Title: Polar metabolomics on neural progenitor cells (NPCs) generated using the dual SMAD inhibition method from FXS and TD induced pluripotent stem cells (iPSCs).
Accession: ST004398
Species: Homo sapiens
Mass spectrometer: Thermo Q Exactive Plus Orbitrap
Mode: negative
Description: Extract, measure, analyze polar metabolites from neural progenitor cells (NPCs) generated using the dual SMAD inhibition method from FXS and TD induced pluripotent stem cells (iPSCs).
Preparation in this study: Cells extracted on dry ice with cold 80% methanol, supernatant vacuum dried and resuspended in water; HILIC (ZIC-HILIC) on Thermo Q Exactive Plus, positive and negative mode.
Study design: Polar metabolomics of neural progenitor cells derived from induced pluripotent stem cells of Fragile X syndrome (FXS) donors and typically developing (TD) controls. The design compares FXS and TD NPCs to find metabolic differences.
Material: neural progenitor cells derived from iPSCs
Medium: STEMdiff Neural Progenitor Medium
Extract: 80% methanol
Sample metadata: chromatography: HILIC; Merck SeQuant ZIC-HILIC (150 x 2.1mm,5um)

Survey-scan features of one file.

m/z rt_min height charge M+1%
132.029 5.16 1.8e5 - -
163.025 5.16 1.5e5 - -
107.060 5.16 1.4e5 - -
169.061 5.16 1.4e5 - -
189.089 5.16 1.3e5 - -
85.003 5.16 1.3e5 - -
224.058 5.16 1.3e5 - -
115.020 5.18 6.0e5 - -
192.997 5.18 4.2e5 - -
226.083 5.18 4.0e5 - -
89.433 5.18 2.9e5 - -
88.616 5.18 2.9e5 - -
366.964 5.18 2.2e5 1 28
99.055 5.18 1.7e5 - -
74.992 5.18 1.4e5 - -
211.008 5.18 1.4e5 - -
269.979 5.19 3.7e5 - -
221.012 5.21 2.8e5 - -
162.022 5.21 2.7e5 - -
173.957 5.21 1.3e5 - -
194.939 5.21 1.3e5 - -
172.062 5.23 1.2e6 - -
187.062 5.23 1.2e6 - -
138.066 5.23 1.1e6 - -
161.046 5.23 1.1e6 - -
94.003 5.23 9.1e5 - -
116.024 5.23 8.6e5 - -
74.023 5.23 8.4e5 - -
184.062 5.23 7.5e5 - -
117.019 5.23 7.2e5 - -
138.030 5.23 7.0e5 - -
214.073 5.23 6.8e5 - -
139.050 5.23 6.6e5 - -
165.077 5.23 6.2e5 - -
174.078 5.23 5.9e5 - -
166.061 5.23 5.7e5 - -
188.057 5.23 5.6e5 - -
115.014 5.23 5.2e5 - -
162.078 5.23 4.9e5 - -
179.057 5.23 4.7e5 - -
